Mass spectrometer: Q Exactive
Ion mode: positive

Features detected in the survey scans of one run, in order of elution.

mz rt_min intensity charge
207.159 1.77 1.2e5 -
164.143 1.77 8.7e4 -
123.080 1.77 8.3e4 -
608.391 1.77 7.7e4 -
865.577 1.77 7.5e4 -
371.315 1.77 6.4e4 -
170.118 1.77 6.0e4 -
731.605 1.79 1.7e5 -
87.063 1.82 8.4e4 -
92.508 1.82 6.6e4 -
101.071 1.82 6.4e4 -
648.628 1.84 1.0e5 -
88.512 1.84 7.8e4 -
684.201 1.84 6.8e4 -
520.334 1.84 6.7e4 -
88.289 1.84 6.4e4 -
476.307 1.87 8.1e4 -
123.100 1.87 7.4e4 -
885.617 1.87 7.3e4 -
85.394 1.87 6.8e4 -
866.588 1.87 6.2e4 -
722.596 1.87 6.1e4 -
815.561 1.87 5.8e4 -
257.519 1.87 4.9e4 -
87.734 1.89 1.7e5 -
90.177 1.89 1.4e5 -
432.280 1.89 9.4e4 -
358.367 1.89 8.9e4 -
241.154 1.92 6.8e4 -
284.295 1.92 5.6e4 -
630.552 1.92 5.2e4 -
752.521 1.92 4.7e4 -
784.615 1.94 5.1e4 -
86.070 1.94 4.9e4 -
87.623 1.97 3.5e5 -
387.193 1.97 9.1e4 -
477.380 1.97 8.7e4 -
82.951 1.97 8.0e4 -
818.639 1.97 6.8e4 -
664.457 1.97 5.8e4 -
393.259 1.97 5.4e4 -
184.133 1.97 4.8e4 -
228.123 1.99 6.2e4 -
258.206 1.99 4.3e4 -
87.735 2.02 1.6e5 -
84.396 2.02 1.2e5 -
231.124 2.02 7.2e4 -
313.176 2.02 6.7e4 -
649.632 2.02 6.2e4 -
255.159 2.02 6.1e4 -
749.581 2.02 5.5e4 -
453.368 2.02 5.0e4 -
815.693 2.04 1.9e5 -
280.136 2.04 1.6e5 -
787.664 2.04 1.2e5 -
473.264 2.04 9.7e4 -
155.107 2.04 7.8e4 -
91.054 2.07 6.6e4 -
295.211 2.07 5.6e4 -
288.253 2.07 5.2e4 -
75.055 2.09 7.8e4 -
816.701 2.12 7.6e4 -
101.071 2.12 6.3e4 -
220.133 2.12 4.9e4 -
237.169 2.15 1.1e5 -
309.126 2.15 1.0e5 -
214.180 2.15 9.6e4 -
272.222 2.15 8.3e4 -
216.196 2.17 1.3e5 -
198.185 2.17 1.3e5 -
162.039 2.17 7.7e4 -
254.211 2.17 7.3e4 -
393.159 2.20 3.5e5 1
302.243 2.20 2.2e5 -
238.092 2.20 2.2e5 -
243.206 2.20 1.8e5 -
225.196 2.20 1.1e5 -
344.227 2.20 9.3e4 -
123.092 2.20 8.7e4 -
247.088 2.20 8.6e4 -
90.091 2.20 6.5e4 -
432.280 2.20 6.0e4 -
520.334 2.20 5.8e4 -
180.175 2.20 5.7e4 -
820.582 2.20 4.7e4 -
352.132 2.22 1.9e5 -
357.087 2.22 1.8e5 -
193.144 2.22 1.3e5 -
484.146 2.22 1.0e5 -
473.117 2.22 1.0e5 -
147.055 2.22 9.1e4 -
202.071 2.22 7.7e4 -
517.168 2.22 7.4e4 -
184.133 2.22 6.7e4 -
266.172 2.22 4.7e4 -
230.175 2.25 1.7e5 -
180.102 2.25 1.2e5 -
388.254 2.25 1.1e5 -
343.295 2.25 8.8e4 -
251.175 2.25 7.2e4 -
583.226 2.25 6.0e4 -
694.086 2.25 5.6e4 -
288.289 2.25 5.6e4 -
148.061 2.25 5.6e4 -
284.294 2.25 5.2e4 -
221.170 2.27 2.7e5 2
212.165 2.27 2.6e5 -
208.170 2.27 5.7e4 -
300.289 2.32 9.7e4 -
499.145 2.32 8.7e4 -
224.128 2.32 6.1e4 -
500.142 2.35 3.2e5 -
693.083 2.35 1.5e5 -
456.150 2.35 9.3e4 -
400.243 2.35 8.0e4 -
462.103 2.35 6.5e4 -
156.138 2.35 6.1e4 -
445.076 2.37 4.7e5 1
457.147 2.37 3.3e5 1
523.205 2.37 2.9e5 1
192.160 2.37 2.8e5 -
465.152 2.37 2.5e5 -
302.196 2.37 2.1e5 -
244.081 2.37 1.9e5 -
428.084 2.37 1.7e5 -
539.201 2.37 1.4e5 -
256.175 2.37 1.4e5 -
543.185 2.37 1.3e5 -
461.050 2.37 1.0e5 -
276.071 2.37 1.0e5 -
510.162 2.37 8.9e4 -
481.147 2.37 7.8e4 -
526.159 2.37 7.3e4 -
464.155 2.37 6.8e4 -
219.050 2.37 6.4e4 -
143.034 2.37 6.4e4 -
283.175 2.37 5.8e4 -
216.159 2.37 5.7e4 -
505.097 2.37 5.6e4 -
239.149 2.40 3.8e5 -
198.149 2.40 1.6e5 -
451.063 2.40 1.4e5 -
215.055 2.40 1.1e5 -
197.045 2.40 1.1e5 -
310.248 2.40 8.3e4 -
522.210 2.40 6.5e4 -
243.047 2.40 5.0e4 -
258.170 2.40 4.9e4 -
383.217 2.40 4.2e4 -
196.097 2.42 1.0e5 -
574.105 2.42 7.5e4 -
445.055 2.42 6.5e4 -
274.092 2.42 6.2e4 -
158.118 2.42 4.7e4 -
444.079 2.45 1.2e5 -
467.058 2.45 9.1e4 -
114.091 2.48 2.1e5 -
139.123 2.48 7.9e4 -
441.332 2.48 7.9e4 -
254.087 2.50 2.8e5 -
169.134 2.50 1.5e5 -
600.241 2.50 1.3e5 -
528.099 2.50 1.3e5 -
212.149 2.50 1.2e5 -
199.071 2.55 2.7e5 -
255.061 2.55 9.1e4 -
198.053 2.55 8.8e4 -
606.131 2.55 4.0e4 -
545.069 2.58 1.5e5 -
491.060 2.58 1.4e5 -
508.116 2.58 1.3e5 -
496.128 2.58 1.2e5 -
495.131 2.58 6.6e4 -
588.194 2.58 5.7e4 -
177.112 2.58 5.2e4 -
518.188 2.60 2.2e5 -
138.092 2.60 2.1e5 -
222.053 2.60 1.1e5 -
523.143 2.60 1.0e5 -
155.045 2.60 1.0e5 -
523.087 2.60 8.1e4 -
272.087 2.60 4.1e4 -
524.140 2.63 4.1e5 -
181.026 2.63 2.0e5 -
556.168 2.63 8.8e4 -
610.176 2.63 8.7e4 -
133.086 2.63 5.3e4 -
544.073 2.65 4.2e4 -
127.050 2.68 4.7e5 -
503.161 2.68 3.9e5 1
302.098 2.68 8.6e4 -
230.066 2.68 8.3e4 -
95.024 2.68 6.3e4 -
521.189 2.68 4.5e4 -
451.124 2.71 1.3e5 -
175.090 2.71 4.8e4 -
234.061 2.71 4.2e4 -
573.108 2.71 4.1e4 -
168.123 2.73 2.7e5 -
185.056 2.73 1.0e5 -
172.080 2.73 7.1e4 -
74.060 2.73 6.2e4 -
194.081 2.73 5.1e4 -
89.060 2.76 5.2e4 -
207.018 2.76 4.8e4 -
491.081 2.78 1.3e5 -
499.062 2.78 1.2e5 -
228.087 2.78 1.2e5 -
116.071 2.78 5.2e4 -
775.148 2.78 4.9e4 -
130.086 2.81 1.9e5 -
521.084 2.81 1.8e5 1
202.180 2.81 1.7e5 -
506.116 2.81 1.6e5 -
110.024 2.81 1.3e5 -
223.092 2.81 1.0e5 -
485.129 2.81 9.4e4 -
100.076 2.81 7.6e4 -
396.113 2.81 7.5e4 -
176.055 2.81 5.9e4 -
437.108 2.83 4.7e5 -
157.061 2.83 4.6e5 -
206.102 2.83 4.0e5 1
228.048 2.83 3.2e5 -
298.096 2.83 2.8e5 -
443.060 2.83 2.2e5 -
467.119 2.83 1.5e5 -
332.331 2.83 1.3e5 -
497.068 2.83 1.0e5 -
269.074 2.83 9.6e4 -
457.076 2.83 9.1e4 -
259.042 2.83 8.5e4 -
260.076 2.83 8.3e4 -
496.147 2.83 6.0e4 -
155.107 2.83 5.7e4 -
252.108 2.83 5.1e4 -
486.126 2.86 4.0e5 1
155.082 2.86 2.3e5 -
525.143 2.86 9.7e4 -
530.098 2.86 9.6e4 -
487.159 2.86 9.2e4 -
442.064 2.86 5.9e4 -
596.161 2.86 5.9e4 -
229.082 2.86 5.1e4 -
473.071 2.88 6.2e4 -
591.205 2.88 5.9e4 -
513.064 2.88 5.3e4 -
512.142 2.88 4.6e4 -
146.081 2.88 4.0e4 -
409.113 2.91 3.9e5 -
178.071 2.91 3.7e5 -
222.061 2.91 2.0e5 -
415.065 2.91 1.5e5 -
208.154 2.91 1.5e5 -
446.095 2.91 9.8e4 -
145.030 2.91 4.3e4 -
510.124 2.93 3.0e5 1
124.059 2.93 8.6e4 -
161.044 2.93 8.2e4 -
104.034 2.93 8.1e4 -
169.097 2.93 6.8e4 -
248.077 2.93 6.4e4 -
414.068 2.93 5.6e4 -
125.090 2.93 5.6e4 -
482.131 2.93 5.0e4 -
131.082 2.93 5.0e4 -
447.091 2.96 4.4e5 1
289.055 2.96 5.6e4 -
905.593 2.96 5.1e4 -
160.061 2.98 2.4e5 -
105.954 2.98 2.2e5 -
204.050 2.98 2.0e5 -
170.118 2.98 1.8e5 -
542.153 2.98 1.5e5 -
469.073 2.98 1.1e5 -
216.050 2.98 7.9e4 -
509.129 2.98 6.9e4 -
463.065 2.98 6.5e4 -
574.178 2.98 6.1e4 -
473.139 2.98 5.6e4 -
405.131 2.98 5.5e4 -
346.076 3.01 4.5e5 -
162.009 3.01 3.0e5 -
236.113 3.01 2.8e5 -
264.107 3.01 1.9e5 -
246.097 3.01 1.8e5 -
246.170 3.01 1.6e5 -
97.040 3.01 1.5e5 -
131.962 3.01 8.2e4 -
145.979 3.01 7.8e4 -
188.128 3.01 7.3e4 -
353.936 3.01 6.8e4 -
283.818 3.01 6.8e4 -
236.910 3.01 6.8e4 -
368.118 3.01 6.0e4 -
229.998 3.01 5.7e4 -
86.060 3.01 5.6e4 -
514.082 3.01 5.5e4 -
128.071 3.01 5.1e4 -
375.072 3.01 4.8e4 -
514.158 3.01 4.3e4 -
304.299 3.03 4.7e5 1
250.941 3.03 3.9e5 -
192.888 3.03 3.8e5 -
326.843 3.03 3.6e5 -
194.886 3.03 3.4e5 -
252.939 3.03 3.3e5 -
537.185 3.03 1.8e5 -
164.007 3.03 1.4e5 -
248.113 3.03 1.4e5 -
132.066 3.03 1.3e5 -
415.776 3.03 9.4e4 -
341.872 3.03 9.4e4 -
565.165 3.03 9.3e4 -
144.978 3.03 8.3e4 -
339.874 3.03 8.1e4 -
196.884 3.03 8.0e4 -
244.042 3.03 7.9e4 -
216.087 3.03 7.8e4 -
479.131 3.03 7.8e4 -
328.050 3.03 7.2e4 -
164.067 3.03 7.1e4 -
230.102 3.03 6.3e4 -
411.780 3.03 6.3e4 -
261.059 3.03 5.8e4 -
142.123 3.03 5.6e4 -
243.097 3.03 5.5e4 -
572.162 3.03 5.0e4 -
156.029 3.03 4.6e4 -
474.090 3.06 3.7e5 -
413.778 3.06 1.5e5 -
541.217 3.06 1.2e5 -
167.093 3.06 1.1e5 -
453.104 3.06 9.2e4 -
369.102 3.06 8.5e4 -
234.097 3.08 4.1e5 -
296.060 3.08 6.4e4 -
246.060 3.08 6.1e4 -
262.092 3.08 5.5e4 -
200.056 3.08 5.5e4 -
157.170 3.11 2.5e5 -
147.984 3.11 1.4e5 -
477.091 3.11 6.9e4 -
787.665 3.11 4.5e4 -
255.034 3.13 2.8e5 -
412.126 3.13 1.9e5 -
349.129 3.13 1.1e5 -
386.086 3.13 8.0e4 -
103.047 3.13 7.9e4 -
384.119 3.13 6.6e4 -
271.064 3.16 3.3e5 -
277.015 3.16 3.3e5 -
435.054 3.16 3.1e5 -
346.093 3.16 2.7e5 -
454.099 3.16 2.4e5 -
588.138 3.16 1.8e5 -
628.169 3.16 1.8e5 -
347.054 3.16 1.5e5 -
398.146 3.16 1.3e5 -
129.035 3.16 1.3e5 -
276.076 3.16 1.2e5 -
350.037 3.16 1.0e5 -
177.057 3.16 8.9e4 -
396.130 3.16 8.5e4 -
627.172 3.16 8.3e4 -
428.106 3.16 8.0e4 -
137.071 3.16 7.2e4 -
293.102 3.16 7.1e4 -
593.094 3.16 6.9e4 -
388.073 3.16 5.2e4 -
277.072 3.18 4.8e5 -
381.131 3.18 4.3e5 -
483.167 3.18 3.6e5 -
350.125 3.18 3.3e5 1
133.049 3.18 3.1e5 -
294.099 3.18 2.7e5 -
330.084 3.18 2.3e5 -
366.155 3.18 1.9e5 -
434.057 3.18 1.8e5 -
380.135 3.18 1.6e5 -
422.157 3.18 1.5e5 -
587.141 3.18 1.5e5 -
364.104 3.18 1.5e5 -
249.077 3.18 1.5e5 -
342.134 3.18 1.2e5 -
231.067 3.18 1.2e5 -
465.152 3.18 1.1e5 -
562.427 3.18 9.8e4 -
250.093 3.18 9.5e4 -
159.046 3.18 9.1e4 -
273.060 3.18 8.9e4 -
404.102 3.18 8.4e4 -
219.067 3.18 8.3e4 -
414.141 3.18 8.2e4 -
139.087 3.18 7.6e4 -
276.019 3.18 7.4e4 -
447.130 3.18 6.5e4 -
451.028 3.18 6.3e4 -
141.035 3.18 6.3e4 -
535.111 3.18 5.3e4 -
